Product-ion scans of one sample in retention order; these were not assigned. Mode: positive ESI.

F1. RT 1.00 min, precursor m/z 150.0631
- abundant (> 50 %): 105.0340
- less abundant (15–50 %): 77.0399
- low abundance (≤ 15 %): 91.0538, 95.0501, 106.0407, 110.0639, 134.0612

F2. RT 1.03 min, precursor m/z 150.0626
- abundant (> 50 %): 105.0340
- less abundant (15–50 %): 77.0395
- low abundance (≤ 15 %): 81.0279, 95.0494, 99.0038, 108.0174, 110.0603, 134.0607

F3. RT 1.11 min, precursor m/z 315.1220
- abundant (> 50 %): 149.0592
- less abundant (15–50 %): 105.0334, 157.0828
- low abundance (≤ 15 %): 106.0370, 150.0622, 183.0988

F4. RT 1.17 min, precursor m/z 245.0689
- abundant (> 50 %): 181.0529, 199.0634, 217.0746
- less abundant (15–50 %): 108.9950, 141.0214, 155.0368, 159.0319, 171.0849, 173.0483, 191.0582

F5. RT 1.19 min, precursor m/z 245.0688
- abundant (> 50 %): 199.0627, 217.0739
- less abundant (15–50 %): 127.0068, 137.0283, 141.0217, 155.0385, 159.0315, 173.0486, 181.0524, 191.0572

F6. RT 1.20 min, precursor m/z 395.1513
- abundant (> 50 %): 199.0636, 217.0743, 233.0774
- less abundant (15–50 %): 181.0529, 235.0398, 235.0839, 253.0500
- low abundance (≤ 15 %): 183.0985, 200.0667, 218.0776

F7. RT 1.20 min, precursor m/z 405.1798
- abundant (> 50 %): 199.0638, 217.0743, 245.0698
- less abundant (15–50 %): 181.0537, 227.0591, 235.0844, 263.0794
- low abundance (≤ 15 %): 200.0667, 246.0733, 341.1636

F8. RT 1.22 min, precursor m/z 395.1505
- abundant (> 50 %): 199.0641, 217.0746, 233.0779
- less abundant (15–50 %): 181.0527, 235.0418, 235.0820, 253.0504
- low abundance (≤ 15 %): 183.1000, 234.0791, 341.1619

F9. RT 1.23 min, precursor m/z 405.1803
- abundant (> 50 %): 199.0635, 217.0742, 245.0685
- less abundant (15–50 %): 181.0538, 218.0768, 227.0588, 235.0847, 263.0803
- low abundance (≤ 15 %): 246.0730, 341.1618

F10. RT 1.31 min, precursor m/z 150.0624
- abundant (> 50 %): 105.0338
- less abundant (15–50 %): 77.0389, 137.0238
- low abundance (≤ 15 %): 81.0327, 95.0493, 106.0374, 119.0133, 125.0185, 134.0218, 138.0317

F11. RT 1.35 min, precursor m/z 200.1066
- abundant (> 50 %): 107.0485
- less abundant (15–50 %): 93.0578, 200.1067
- low abundance (≤ 15 %): 91.0567, 94.0663, 118.0489, 140.9572, 158.9694, 174.9821, 176.9775

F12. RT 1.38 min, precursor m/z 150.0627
- abundant (> 50 %): 105.0336
- less abundant (15–50 %): 77.0388
- low abundance (≤ 15 %): 78.0424, 81.0362, 95.0498, 106.0364, 122.0231, 123.0789, 137.0231

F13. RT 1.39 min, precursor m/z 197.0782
- abundant (> 50 %): 107.0488
- less abundant (15–50 %): 93.0580
- low abundance (≤ 15 %): 94.0653, 105.0029, 105.0355, 107.0856, 140.0458, 167.0386, 174.9811, 182.0994

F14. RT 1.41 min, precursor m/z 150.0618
- abundant (> 50 %): 105.0336
- less abundant (15–50 %): 77.0382
- low abundance (≤ 15 %): 95.0497, 97.0102, 106.0370, 113.9646, 119.0085

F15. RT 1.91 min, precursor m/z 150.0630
- abundant (> 50 %): 105.0337
- low abundance (≤ 15 %): 77.0397, 91.0546, 95.0477, 106.0361, 122.0186, 150.0605

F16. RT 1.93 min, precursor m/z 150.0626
- abundant (> 50 %): 105.0343
- less abundant (15–50 %): 77.0380, 95.0493
- low abundance (≤ 15 %): 81.0340, 99.0065, 106.0348, 143.0389, 150.0595

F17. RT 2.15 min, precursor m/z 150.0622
- abundant (> 50 %): 105.0337
- less abundant (15–50 %): 77.0401, 109.0507
- low abundance (≤ 15 %): 79.0568, 95.0509, 106.0410, 122.0172

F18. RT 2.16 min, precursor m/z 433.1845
- abundant (> 50 %): 233.0776
- less abundant (15–50 %): 223.0943, 234.0813
- low abundance (≤ 15 %): 149.0580, 224.0906, 225.1072, 239.0553, 257.0678, 261.1078, 267.0537

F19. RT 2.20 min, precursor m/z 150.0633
- abundant (> 50 %): 105.0339
- less abundant (15–50 %): 77.0394, 95.0489, 109.0517
- low abundance (≤ 15 %): 78.9974, 106.0358, 122.0602, 126.9996, 137.0255

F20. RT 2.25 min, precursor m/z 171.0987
- abundant (> 50 %): 111.0077
- less abundant (15–50 %): 68.9985, 126.0310, 141.0549
- low abundance (≤ 15 %): 90.9033, 98.0374, 108.0211, 112.0095, 124.0157, 151.0390

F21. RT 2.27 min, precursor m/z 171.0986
- abundant (> 50 %): 111.0075
- less abundant (15–50 %): 126.0305, 141.0533
- low abundance (≤ 15 %): 65.0411, 68.9971, 93.0334, 108.0190, 112.0104, 124.0149, 151.0390

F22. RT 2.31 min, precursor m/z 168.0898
- abundant (> 50 %): 111.0074
- less abundant (15–50 %): 84.9617, 126.0307, 141.0540, 151.0387
- low abundance (≤ 15 %): 68.9972, 70.9817, 81.0331, 93.0334, 109.0289

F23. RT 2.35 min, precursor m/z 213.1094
- abundant (> 50 %): 105.0331, 149.0596
- low abundance (≤ 15 %): 77.0395, 84.9608, 105.0679, 106.0376, 107.0481, 119.0882, 137.0234, 150.0625

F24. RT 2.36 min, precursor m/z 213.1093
- abundant (> 50 %): 105.0343
- less abundant (15–50 %): 149.0585
- low abundance (≤ 15 %): 77.0382, 84.9594, 95.0486, 106.0383, 135.0425, 137.0237, 150.0608, 174.9796

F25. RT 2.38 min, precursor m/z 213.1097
- abundant (> 50 %): 105.0338
- less abundant (15–50 %): 107.0475, 140.0459, 149.0600
- low abundance (≤ 15 %): 77.0381, 84.9625, 95.0505, 106.0374, 123.0455, 167.0703

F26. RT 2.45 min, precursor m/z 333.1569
- abundant (> 50 %): 149.0591
- less abundant (15–50 %): 105.0340, 185.0497, 203.0582, 221.0688
- low abundance (≤ 15 %): 137.0593, 150.0618, 167.0357, 167.0690, 333.1535

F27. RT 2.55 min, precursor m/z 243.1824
- abundant (> 50 %): 102.0912
- less abundant (15–50 %): 84.0816, 123.1167, 128.1069
- low abundance (≤ 15 %): 81.0696, 95.0494, 95.0858, 109.0629, 181.0468, 241.1387

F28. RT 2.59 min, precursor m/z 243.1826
- abundant (> 50 %): 102.0910
- less abundant (15–50 %): 95.0486, 123.1169
- low abundance (≤ 15 %): 81.0724, 84.0809, 128.1057, 181.0501, 183.0313, 199.0622, 201.0423

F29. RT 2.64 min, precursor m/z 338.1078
- abundant (> 50 %): 181.0498, 338.1063
- less abundant (15–50 %): 137.0554, 167.0651, 193.0529, 206.0586, 209.0810, 259.0448, 261.0700, 323.1489

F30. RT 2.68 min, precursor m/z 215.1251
- abundant (> 50 %): 215.1247
- low abundance (≤ 15 %): 84.9605, 91.0550, 103.0530, 105.0360, 107.0481, 123.0409, 133.0243, 160.9906, 167.0706

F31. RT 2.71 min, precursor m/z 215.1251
- abundant (> 50 %): 215.1245
- low abundance (≤ 15 %): 91.0534, 105.0344, 107.0501, 123.0796, 125.0690, 151.0744, 160.9891, 179.0026, 197.0117

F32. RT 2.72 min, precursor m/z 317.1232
- abundant (> 50 %): 149.0598
- less abundant (15–50 %): 105.0334, 182.0570, 194.0571
- low abundance (≤ 15 %): 150.0626, 167.0705, 178.0622, 179.0331, 197.0800, 209.0791

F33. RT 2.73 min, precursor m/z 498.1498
- abundant (> 50 %): 185.0793
- less abundant (15–50 %): 153.0554, 186.0837, 197.0788, 209.0822, 215.1253, 251.1244, 283.1526
- low abundance (≤ 15 %): 281.1010, 281.1345

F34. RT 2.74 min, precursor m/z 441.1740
- abundant (> 50 %): 441.1739
- less abundant (15–50 %): 215.1249
- low abundance (≤ 15 %): 185.0428, 189.0515, 201.0388, 203.0526, 204.0766, 216.1308, 233.0781, 251.1283

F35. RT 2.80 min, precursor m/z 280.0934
- abundant (> 50 %): 108.0445, 124.0870, 204.0436
- less abundant (15–50 %): 92.0498, 156.0110, 186.0328, 213.1134
- low abundance (≤ 15 %): 122.0714, 125.0897, 205.0460

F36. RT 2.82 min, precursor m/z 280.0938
- abundant (> 50 %): 108.0446, 124.0870
- less abundant (15–50 %): 92.0499, 156.0113, 186.0331, 204.0436, 213.1134
- low abundance (≤ 15 %): 95.0609, 122.0713, 125.0893

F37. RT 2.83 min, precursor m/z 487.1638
- abundant (> 50 %): 301.0732
- less abundant (15–50 %): 209.0779, 302.0762
- low abundance (≤ 15 %): 210.0815, 226.0256, 303.0707

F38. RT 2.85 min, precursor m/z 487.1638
- abundant (> 50 %): 301.0737
- less abundant (15–50 %): 209.0788
- low abundance (≤ 15 %): 211.0952, 243.0539, 261.0638, 281.1350, 283.1483, 299.1498, 302.0771, 303.0700

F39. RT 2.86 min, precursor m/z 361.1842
- abundant (> 50 %): 303.1422
- less abundant (15–50 %): 163.0762, 361.1846
- low abundance (≤ 15 %): 105.0327, 178.9990, 215.0567, 225.0437, 261.0625, 304.1459, 317.0461

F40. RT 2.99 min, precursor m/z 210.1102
- abundant (> 50 %): 105.0341, 149.0601
- less abundant (15–50 %): 166.1221
- low abundance (≤ 15 %): 77.0381, 84.9608, 93.0704, 106.0368, 123.0825, 135.0816, 149.0993

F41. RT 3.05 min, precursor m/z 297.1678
- abundant (> 50 %): 297.1674
- less abundant (15–50 %): 149.0608
- low abundance (≤ 15 %): 143.0916, 149.0230, 159.0659, 173.0962, 197.0106, 216.1226, 279.1609, 295.1502

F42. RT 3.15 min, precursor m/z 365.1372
- abundant (> 50 %): 365.1385
- less abundant (15–50 %): 234.1226, 363.1499
- low abundance (≤ 15 %): 167.0684, 207.0981, 265.0999, 287.0837, 309.1629, 349.1655, 363.2006

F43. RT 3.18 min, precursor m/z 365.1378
- abundant (> 50 %): 205.0814, 223.0924, 309.1650, 327.1752, 345.1861, 365.1379
- less abundant (15–50 %): 167.0702, 187.0719, 217.0765, 234.1226

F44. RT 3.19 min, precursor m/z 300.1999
- abundant (> 50 %): 102.0919, 123.1178, 202.1079
- less abundant (15–50 %): 95.0867, 99.0439, 145.0502, 159.0661, 195.0335, 216.1234, 217.0749

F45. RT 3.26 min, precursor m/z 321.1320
- abundant (> 50 %): 321.1312
- less abundant (15–50 %): 179.0006, 197.0127, 215.0237, 305.1376
- low abundance (≤ 15 %): 160.9896, 167.0728, 181.0497, 199.0653, 215.0603

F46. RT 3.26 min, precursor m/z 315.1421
- abundant (> 50 %): 149.0594
- less abundant (15–50 %): 105.0339, 211.0753
- low abundance (≤ 15 %): 150.0624, 151.0379, 199.0709, 212.0820, 225.0912, 237.0904, 279.1386

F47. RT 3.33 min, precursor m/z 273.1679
- abundant (> 50 %): 273.1673
- less abundant (15–50 %): 271.1517
- low abundance (≤ 15 %): 81.0709, 95.0860, 99.0456, 121.0656, 137.0980, 177.0456, 208.1719, 226.1819

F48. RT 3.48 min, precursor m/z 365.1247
- abundant (> 50 %): 365.1228
- low abundance (≤ 15 %): 105.0332, 125.0970, 137.0610, 160.0746, 167.0697, 181.0515, 277.0691, 345.1295, 349.2044

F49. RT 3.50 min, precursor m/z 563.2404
- abundant (> 50 %): 301.0973, 319.1077
- less abundant (15–50 %): 245.0705, 263.0816
- low abundance (≤ 15 %): 227.0606, 267.1583, 302.1004, 305.1378, 320.1112, 563.2403

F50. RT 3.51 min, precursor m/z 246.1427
- abundant (> 50 %): 83.0864, 97.1017, 107.0862, 125.0966
- less abundant (15–50 %): 79.0553, 81.0707, 135.0804, 171.1013, 227.1282
- low abundance (≤ 15 %): 189.1126

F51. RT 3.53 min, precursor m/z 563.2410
- abundant (> 50 %): 301.0968, 319.1084
- less abundant (15–50 %): 245.0711, 263.0800, 267.1575, 321.1299
- low abundance (≤ 15 %): 227.0590, 302.1000, 320.1141, 337.1089

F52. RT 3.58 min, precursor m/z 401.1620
- abundant (> 50 %): 211.0941
- less abundant (15–50 %): 167.0715, 217.0859, 227.0585, 245.0704, 247.1012, 263.0814, 315.0873, 330.1105, 383.1651

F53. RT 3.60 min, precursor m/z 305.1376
- abundant (> 50 %): 215.1280, 245.0698, 305.1372
- less abundant (15–50 %): 125.0966, 166.0596, 207.1363, 227.0594, 228.0620, 263.0832, 289.1430

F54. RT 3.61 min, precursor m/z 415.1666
- abundant (> 50 %): 227.0601, 245.0707, 263.0812
- less abundant (15–50 %): 209.0486
- low abundance (≤ 15 %): 189.0449, 228.0626, 246.0741, 264.0842, 281.0923, 415.1678

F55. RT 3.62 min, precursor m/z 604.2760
- abundant (> 50 %): 263.0814, 415.1662
- less abundant (15–50 %): 227.0600, 245.0708, 416.1700
- low abundance (≤ 15 %): 246.0748, 264.0849, 281.0922, 417.1712, 433.1766

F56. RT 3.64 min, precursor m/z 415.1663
- abundant (> 50 %): 227.0599, 245.0709, 263.0811
- less abundant (15–50 %): 209.0499
- low abundance (≤ 15 %): 173.0598, 217.0847, 228.0628, 246.0741, 264.0846, 415.1673

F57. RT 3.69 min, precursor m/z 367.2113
- abundant (> 50 %): 367.2107
- less abundant (15–50 %): 365.1950
- low abundance (≤ 15 %): 141.0928, 167.0698, 251.1252, 307.1512, 347.1908, 349.1990, 350.2019, 365.1588

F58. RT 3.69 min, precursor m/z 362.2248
- abundant (> 50 %): 105.0344, 163.0771, 181.0499, 263.0807, 345.1834
- less abundant (15–50 %): 125.0958, 137.0600, 171.1016, 245.0682, 265.1452

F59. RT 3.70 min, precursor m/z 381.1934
- abundant (> 50 %): 381.1908
- less abundant (15–50 %): 364.2477, 365.1950, 379.1742, 379.2123
- low abundance (≤ 15 %): 153.0940, 245.0733, 248.1356, 265.1400, 363.1819

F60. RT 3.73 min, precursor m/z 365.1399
- abundant (> 50 %): 245.0695, 289.0983, 349.2022, 363.1809
- less abundant (15–50 %): 132.1023, 227.0600, 263.0822, 271.0932, 350.2035, 363.1447

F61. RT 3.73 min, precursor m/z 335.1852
- abundant (> 50 %): 335.1842
- less abundant (15–50 %): 149.0611, 318.2093
- low abundance (≤ 15 %): 105.0351, 150.0633, 245.0728, 289.0956, 300.1991, 319.2109, 333.1692

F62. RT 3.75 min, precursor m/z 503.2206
- abundant (> 50 %): 289.0974
- less abundant (15–50 %): 227.0603, 233.0812, 245.0713, 263.0811, 271.0861, 291.1203, 293.1351, 500.2006, 501.2045

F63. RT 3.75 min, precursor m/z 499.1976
- abundant (> 50 %): 499.1978
- less abundant (15–50 %): 289.0970
- low abundance (≤ 15 %): 197.0135, 215.0245, 233.0786, 249.0446, 261.0429, 267.0558, 285.0642, 291.1223

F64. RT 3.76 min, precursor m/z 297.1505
- abundant (> 50 %): 133.0658, 160.9916, 179.0024, 197.0134, 215.0239
- less abundant (15–50 %): 105.0342, 107.0499
- low abundance (≤ 15 %): 105.0711, 109.0651, 135.0807

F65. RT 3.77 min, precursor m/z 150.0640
- abundant (> 50 %): 105.0347
- less abundant (15–50 %): 77.0399
- low abundance (≤ 15 %): 95.0502, 106.0382, 150.0640

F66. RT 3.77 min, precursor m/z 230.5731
- abundant (> 50 %): 105.0346, 160.9923, 179.0028, 197.0136, 215.0243
- less abundant (15–50 %): 149.0610
- low abundance (≤ 15 %): 106.0380, 147.9838, 150.0644, 165.9951

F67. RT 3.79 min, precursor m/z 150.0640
- abundant (> 50 %): 105.0347
- less abundant (15–50 %): 77.0400
- low abundance (≤ 15 %): 95.0502, 106.0382

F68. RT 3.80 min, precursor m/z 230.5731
- abundant (> 50 %): 105.0345, 160.9921, 179.0030, 197.0138, 215.0245
- less abundant (15–50 %): 149.0606
- low abundance (≤ 15 %): 106.0383, 147.9844, 163.0291, 184.0061

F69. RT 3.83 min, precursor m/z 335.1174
- abundant (> 50 %): 105.0346, 215.0242, 230.0713
- less abundant (15–50 %): 145.0179, 160.9925, 163.0293, 179.0027, 197.0136, 267.0558, 285.0666

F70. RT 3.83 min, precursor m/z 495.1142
- abundant (> 50 %): 267.0560, 285.0666
- less abundant (15–50 %): 151.0397, 160.9922, 179.0027, 197.0135, 215.0240, 249.0458, 285.0226, 303.0327

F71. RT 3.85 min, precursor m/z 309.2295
- abundant (> 50 %): 105.0348, 215.0249
- less abundant (15–50 %): 149.0616, 160.9923, 163.0302, 179.0022, 197.0139, 230.0703, 267.0557, 285.0675

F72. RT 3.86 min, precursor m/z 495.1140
- abundant (> 50 %): 267.0556, 301.0980
- less abundant (15–50 %): 151.0401, 179.0025, 197.0129, 249.0455, 283.0873, 285.0669, 303.0329, 319.1089

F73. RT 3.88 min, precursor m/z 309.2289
- abundant (> 50 %): 105.0351
- less abundant (15–50 %): 105.0705, 109.0661, 149.0606, 149.0979, 160.9912, 179.0028, 197.0132, 215.0238, 307.1906

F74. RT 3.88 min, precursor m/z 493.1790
- abundant (> 50 %): 267.0557, 285.0667, 301.0972, 303.0323
- less abundant (15–50 %): 160.9916, 179.0022, 197.0137, 215.0236, 249.0444, 283.0868

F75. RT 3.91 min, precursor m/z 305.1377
- abundant (> 50 %): 305.1384
- low abundance (≤ 15 %): 105.0355, 160.9914, 179.1327, 197.0132, 215.0257, 247.0868, 267.0548, 288.1992, 303.1208

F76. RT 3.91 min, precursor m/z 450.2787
- abundant (> 50 %): 233.0795, 257.0695
- less abundant (15–50 %): 234.0824, 237.1100, 239.0578, 239.1265, 275.0834
- low abundance (≤ 15 %): 133.0871, 149.0604, 285.0663

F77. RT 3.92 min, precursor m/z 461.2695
- abundant (> 50 %): 233.0801
- less abundant (15–50 %): 249.1479
- low abundance (≤ 15 %): 234.0845, 249.1113, 251.1268, 251.1650, 253.0759, 253.1422, 267.0547, 271.0868

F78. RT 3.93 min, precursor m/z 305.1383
- abundant (> 50 %): 305.1386
- less abundant (15–50 %): 303.2164
- low abundance (≤ 15 %): 105.0332, 160.9917, 163.1140, 179.0022, 197.0140, 215.0242, 272.2036, 290.2138

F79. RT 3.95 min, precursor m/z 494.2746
- abundant (> 50 %): 494.2747
- less abundant (15–50 %): 249.0449, 267.0557, 285.0669, 491.2635
- low abundance (≤ 15 %): 133.0854, 197.0133, 215.0232, 303.0330, 491.7648

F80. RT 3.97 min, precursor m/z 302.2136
- abundant (> 50 %): 302.2135
- low abundance (≤ 15 %): 105.0346, 106.0383, 145.1048, 151.0403, 179.0041, 197.0121, 200.1444, 201.1517, 215.0274

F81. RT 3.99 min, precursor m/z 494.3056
- abundant (> 50 %): 133.0870, 197.0140, 233.0801, 267.0556, 285.0660
- less abundant (15–50 %): 89.0608, 179.0033, 215.0233, 303.0329, 491.2672

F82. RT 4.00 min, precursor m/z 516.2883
- abundant (> 50 %): 516.2870
- less abundant (15–50 %): 233.0795, 305.1385
- low abundance (≤ 15 %): 133.0873, 277.1039, 303.1208, 307.1527, 513.2751, 513.7775, 514.2792

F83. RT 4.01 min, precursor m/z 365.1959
- abundant (> 50 %): 365.1963
- low abundance (≤ 15 %): 123.0822, 160.9911, 179.0038, 207.0566, 233.0771, 251.1268, 347.1842, 349.2010, 363.1782

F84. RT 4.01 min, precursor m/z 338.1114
- abundant (> 50 %): 160.9928, 197.0152, 215.0251, 215.1264, 336.1864
- less abundant (15–50 %): 99.0449, 107.0865, 149.0598, 153.0913, 179.0040

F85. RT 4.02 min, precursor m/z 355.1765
- abundant (> 50 %): 355.1756
- less abundant (15–50 %): 125.0974, 197.0141, 353.1602, 353.1967
- low abundance (≤ 15 %): 105.0335, 139.0770, 151.0772, 160.9919, 267.0551

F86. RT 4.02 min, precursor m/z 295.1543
- abundant (> 50 %): 295.1533
- less abundant (15–50 %): 160.9914, 179.0029, 197.0135, 215.0244, 276.1972
- low abundance (≤ 15 %): 105.0336, 135.0805, 145.1025, 293.1748

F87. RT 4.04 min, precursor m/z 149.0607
- abundant (> 50 %): 105.0344
- less abundant (15–50 %): 77.0398
- low abundance (≤ 15 %): 95.0504, 106.0392, 149.0600

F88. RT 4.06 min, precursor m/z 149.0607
- abundant (> 50 %): 105.0348
- less abundant (15–50 %): 77.0400, 149.0600
- low abundance (≤ 15 %): 95.0498, 106.0388

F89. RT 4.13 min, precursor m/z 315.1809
- abundant (> 50 %): 149.0611, 315.1810
- less abundant (15–50 %): 105.0347
- low abundance (≤ 15 %): 106.0389, 107.0501, 150.0638, 151.0743, 158.9992, 163.0296, 219.0195

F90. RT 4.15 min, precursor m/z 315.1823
- abundant (> 50 %): 315.1816
- less abundant (15–50 %): 105.0349, 149.0616
- low abundance (≤ 15 %): 98.9768, 107.0512, 150.0638, 158.9984, 182.9983, 201.0083, 249.0850

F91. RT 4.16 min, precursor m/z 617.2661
- abundant (> 50 %): 540.0140, 617.2662
- less abundant (15–50 %): 477.9952, 558.0258
- low abundance (≤ 15 %): 133.0889, 331.9584, 393.9744, 413.9832, 455.9944, 476.0013

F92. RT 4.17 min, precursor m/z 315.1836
- abundant (> 50 %): 149.0620, 315.1827
- less abundant (15–50 %): 105.0355
- low abundance (≤ 15 %): 98.9765, 106.0379, 107.0498, 125.1000, 150.0660, 151.0417, 255.1617

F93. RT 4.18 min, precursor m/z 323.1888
- abundant (> 50 %): 323.1884
- less abundant (15–50 %): 321.1709
- low abundance (≤ 15 %): 95.0852, 123.0438, 161.0986, 163.1163, 197.0161, 215.0237, 249.1501, 321.1347

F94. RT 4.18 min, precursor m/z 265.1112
- abundant (> 50 %): 145.0671, 173.0629, 190.0646
- less abundant (15–50 %): 115.0564, 117.0713, 156.0596, 191.0681, 205.0883, 217.0887
- low abundance (≤ 15 %): 155.0633

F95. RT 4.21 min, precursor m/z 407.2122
- abundant (> 50 %): 251.1300, 407.2120
- less abundant (15–50 %): 215.1316, 252.1312, 293.1418, 389.1991, 405.1944
- low abundance (≤ 15 %): 219.1529, 237.1642, 405.2283

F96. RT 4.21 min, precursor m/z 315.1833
- abundant (> 50 %): 149.0621, 315.1831
- less abundant (15–50 %): 105.0358, 107.0517, 133.0667, 313.1681
- low abundance (≤ 15 %): 105.0721, 133.1030, 150.0653, 151.0420

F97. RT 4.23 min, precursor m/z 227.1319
- abundant (> 50 %): 105.0355, 149.0621
- less abundant (15–50 %): 91.0573, 93.0739, 95.0871, 105.0719, 107.0881, 135.1192, 145.1041, 163.1126

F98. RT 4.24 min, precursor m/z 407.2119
- abundant (> 50 %): 251.1297, 407.2115
- less abundant (15–50 %): 233.1201, 293.1432, 405.1956
- low abundance (≤ 15 %): 171.1027, 252.1326, 265.1467, 389.1997, 405.2326

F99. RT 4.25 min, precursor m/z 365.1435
- abundant (> 50 %): 249.1508, 363.1842, 365.1487
- less abundant (15–50 %): 107.0870, 145.1060, 165.0920, 203.1280, 249.1141, 347.1896, 349.2042

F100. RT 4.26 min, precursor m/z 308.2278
- abundant (> 50 %): 290.2170, 308.2275
- less abundant (15–50 %): 291.2198
- low abundance (≤ 15 %): 122.0626, 123.0700, 136.0780, 178.1261, 179.1340, 192.1425, 262.2213

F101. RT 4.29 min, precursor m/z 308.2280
- abundant (> 50 %): 290.2168, 308.2276
- less abundant (15–50 %): 291.2198
- low abundance (≤ 15 %): 122.0611, 123.0833, 136.0786, 179.1331, 192.1419, 262.2214, 263.2254

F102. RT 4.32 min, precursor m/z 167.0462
- abundant (> 50 %): 91.0561, 104.9342
- less abundant (15–50 %): 105.0347, 122.9449
- low abundance (≤ 15 %): 81.0708, 92.0625, 97.9939, 124.0883, 140.9555, 147.9755

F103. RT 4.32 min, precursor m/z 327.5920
- abundant (> 50 %): 91.0565, 274.0468, 292.0565
- less abundant (15–50 %): 84.9614, 105.0359, 123.0820, 125.0626, 155.0186, 209.1224, 256.0358

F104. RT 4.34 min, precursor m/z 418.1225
- abundant (> 50 %): 237.0622
- less abundant (15–50 %): 91.0565, 200.0782, 222.0601, 228.0562, 238.0254, 246.0674, 256.0367, 274.0471, 292.0581

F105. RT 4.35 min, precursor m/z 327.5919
- abundant (> 50 %): 91.0567, 238.0270, 256.0345, 274.0477, 292.0573
- less abundant (15–50 %): 84.9616, 155.0193, 200.0771, 229.0805, 247.0900

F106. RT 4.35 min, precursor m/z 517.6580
- abundant (> 50 %): 237.0622, 246.0674
- less abundant (15–50 %): 228.0576
- low abundance (≤ 15 %): 91.0568, 219.0516, 232.0507, 238.0624, 274.0458, 292.0586, 328.0941

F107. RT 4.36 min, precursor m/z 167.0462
- abundant (> 50 %): 91.0560, 104.9341
- less abundant (15–50 %): 65.0418, 105.0355
- low abundance (≤ 15 %): 84.9621, 97.9934, 112.9802, 119.9442, 122.9442, 147.9779

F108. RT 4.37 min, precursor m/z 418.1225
- abundant (> 50 %): 200.0780, 222.0598, 237.0622, 246.0672
- less abundant (15–50 %): 91.0559, 155.0190, 223.0493, 256.0375, 274.0479, 292.0587

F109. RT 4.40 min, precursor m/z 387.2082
- abundant (> 50 %): 107.0874, 119.0866, 125.0625, 125.0993, 135.0818, 171.1090, 227.1291
- less abundant (15–50 %): 83.0878, 121.1024, 385.2258

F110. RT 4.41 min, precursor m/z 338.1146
- abundant (> 50 %): 336.1911
- less abundant (15–50 %): 335.1849
- low abundance (≤ 15 %): 91.0562, 147.0831, 149.0631, 197.0143, 238.0253, 256.0347, 274.0464, 292.0590

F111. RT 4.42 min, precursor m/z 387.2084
- abundant (> 50 %): 83.0878, 111.0822, 157.0869, 167.1082
- less abundant (15–50 %): 125.0960, 131.0886, 149.0982, 151.0793, 153.0930, 385.2213

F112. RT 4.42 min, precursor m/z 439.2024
- abundant (> 50 %): 439.2032
- less abundant (15–50 %): 233.0837, 437.2226, 437.2606, 437.2909
- low abundance (≤ 15 %): 195.0667, 209.0844, 231.0586, 239.1295, 436.2461

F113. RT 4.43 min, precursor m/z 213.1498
- abundant (> 50 %): 105.0354
- less abundant (15–50 %): 149.0620
- low abundance (≤ 15 %): 77.0412, 95.0506, 106.0385, 107.0881, 119.0885, 135.1175, 137.0996, 150.0669

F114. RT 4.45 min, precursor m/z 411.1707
- abundant (> 50 %): 149.0983, 291.1240, 351.1472, 411.1700
- less abundant (15–50 %): 125.0979, 131.0879, 197.0819, 352.1514, 409.2299, 409.2601

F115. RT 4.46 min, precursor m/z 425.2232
- abundant (> 50 %): 425.2215
- less abundant (15–50 %): 209.0811, 423.2065
- low abundance (≤ 15 %): 125.0618, 125.0992, 199.0996, 217.1141, 227.1305, 245.1424, 263.0890

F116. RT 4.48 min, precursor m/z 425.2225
- abundant (> 50 %): 425.2216
- less abundant (15–50 %): 423.2066
- low abundance (≤ 15 %): 123.0813, 125.1002, 149.0629, 197.0132, 209.0817, 265.1101, 351.2218, 423.2415

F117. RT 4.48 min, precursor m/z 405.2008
- abundant (> 50 %): 123.0830, 125.0988, 227.1319, 249.1133
- less abundant (15–50 %): 97.1036, 149.0989, 213.1161, 217.1460, 231.1247, 243.1290

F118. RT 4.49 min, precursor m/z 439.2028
- abundant (> 50 %): 437.2565, 437.2940, 439.2000
- less abundant (15–50 %): 105.0353, 197.0173, 233.0815, 436.2515
- low abundance (≤ 15 %): 163.0787, 179.0056, 419.2520

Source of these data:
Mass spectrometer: maXis
Material: swab
Dose: medium
Data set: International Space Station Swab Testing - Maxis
